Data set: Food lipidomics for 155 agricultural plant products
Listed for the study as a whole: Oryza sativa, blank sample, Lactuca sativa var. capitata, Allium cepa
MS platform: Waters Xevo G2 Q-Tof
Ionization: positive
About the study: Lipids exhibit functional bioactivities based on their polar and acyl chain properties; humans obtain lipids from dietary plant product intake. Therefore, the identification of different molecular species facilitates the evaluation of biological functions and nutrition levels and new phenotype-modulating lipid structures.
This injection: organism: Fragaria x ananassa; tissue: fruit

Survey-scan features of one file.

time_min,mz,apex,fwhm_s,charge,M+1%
10.13,999.861,4.4e2,2,-,-
10.14,998.894,5.1e2,4,-,-
10.14,427.384,4.4e2,4,-,-
10.14,199.164,2.7e2,5,-,-
10.14,1040.944,2.4e2,5,-,-
10.14,1114.998,2.3e2,3,-,-
10.15,169.135,9.3e2,8,-,-
10.15,151.124,5.1e2,8,-,-
10.15,1041.953,3.9e2,3,-,-
10.15,991.850,2.4e2,2,-,-
10.16,989.859,9.7e2,2,-,-
10.16,1016.935,3.6e2,2,-,-
10.16,998.912,2.4e2,1,-,-
10.17,984.769,2.6e2,5,-,-
10.17,952.847,2.3e2,2,-,-
10.17,1027.917,9.2e2,2,-,-
10.17,991.885,3.8e2,2,-,-
10.17,137.105,2.9e2,3,-,-
10.17,1055.938,4.1e2,3,-,-
10.17,129.102,4.0e2,6,-,-
10.17,922.879,3.0e2,2,-,-
10.17,111.096,2.4e2,2,-,-
10.18,1013.916,1.0e3,6,-,-
10.18,190.958,8.3e2,2,-,-
10.18,1012.915,5.0e2,2,-,-
10.18,960.871,3.0e2,2,-,-
10.18,894.747,2.9e2,4,-,-
10.18,153.135,2.7e2,3,-,-
10.18,137.109,2.6e2,3,-,-
10.18,1100.937,3.8e2,2,-,-
10.18,338.334,3.1e2,3,-,-
10.19,183.151,4.8e2,3,-,-
10.19,167.035,3.3e2,4,-,-
10.19,989.888,4.0e2,2,-,-
10.19,908.899,3.1e2,2,-,-
10.20,1014.929,9.4e2,6,-,-
10.20,947.854,5.9e2,1,1,36
10.20,114.092,4.5e2,3,-,-
10.20,949.880,2.5e2,1,-,-
10.20,974.918,6.1e2,2,-,-
10.20,139.123,4.8e2,2,-,-
10.20,1015.962,3.7e2,2,-,-
10.20,782.570,3.3e2,2,-,-
10.20,251.189,3.3e2,1,-,-
10.20,1104.000,2.4e2,4,-,-
10.20,978.848,2.2e2,2,-,-
10.21,171.149,4.6e2,3,-,-
10.21,1025.904,5.6e2,2,-,-
10.21,155.120,3.4e2,2,-,-
10.21,690.507,2.3e2,2,-,-
10.21,450.353,3.2e2,2,-,-
10.21,950.887,2.8e2,2,-,-
10.21,219.176,2.3e2,2,-,-
10.22,183.150,6.0e2,8,-,-
10.22,167.029,3.8e2,2,-,-
10.22,128.110,2.9e2,3,-,-
10.22,391.275,7.9e2,3,-,-
10.22,1001.946,4.0e2,4,-,-
10.22,960.901,3.4e2,1,-,-
10.22,419.310,2.3e2,3,-,-
10.22,118.089,2.2e2,1,-,-
10.23,760.571,3.4e2,2,-,-
10.23,301.206,2.8e2,5,-,-
10.23,1015.926,4.2e2,3,-,-
10.23,207.151,3.1e2,2,-,-
10.24,1043.943,3.3e2,2,-,-
10.24,199.170,3.0e2,2,-,-
10.24,151.121,4.2e2,5,-,-
10.24,207.159,4.0e2,2,-,-
10.24,894.729,3.2e2,1,-,-
10.24,170.131,8.3e2,3,-,-
10.24,896.774,3.6e2,2,-,-
10.24,392.287,3.3e2,2,-,-
10.24,129.105,3.0e2,3,-,-
10.25,977.837,2.6e2,2,1,96
10.25,428.376,2.5e2,2,-,-
10.25,1004.940,4.0e2,4,1,36
10.25,241.203,2.6e2,3,-,-
10.26,237.117,4.2e2,1,-,-
10.26,1052.939,2.4e2,3,-,-
10.26,946.880,2.3e2,2,-,-
10.26,975.908,9.8e2,7,-,-
10.26,1051.962,6.3e2,2,-,-
10.26,167.033,3.3e2,2,-,-
10.27,976.926,1.0e3,4,1,50
10.27,171.148,4.4e2,2,-,-
10.27,940.823,3.2e2,2,-,-
10.27,1050.956,3.0e2,6,-,-
10.27,139.119,2.5e2,3,-,-
10.28,188.959,6.8e2,7,-,-
10.28,939.829,4.5e2,2,-,-
10.28,427.381,4.8e2,1,-,-
10.28,279.160,4.4e2,2,-,-
10.28,1052.965,4.3e2,2,-,-
10.28,338.338,3.0e2,3,-,-
10.28,899.779,2.2e2,4,-,-
10.29,190.959,9.5e2,7,-,-
10.29,988.945,4.3e2,3,-,-
10.29,413.266,2.2e2,1,-,-
10.29,977.852,2.2e2,2,-,-
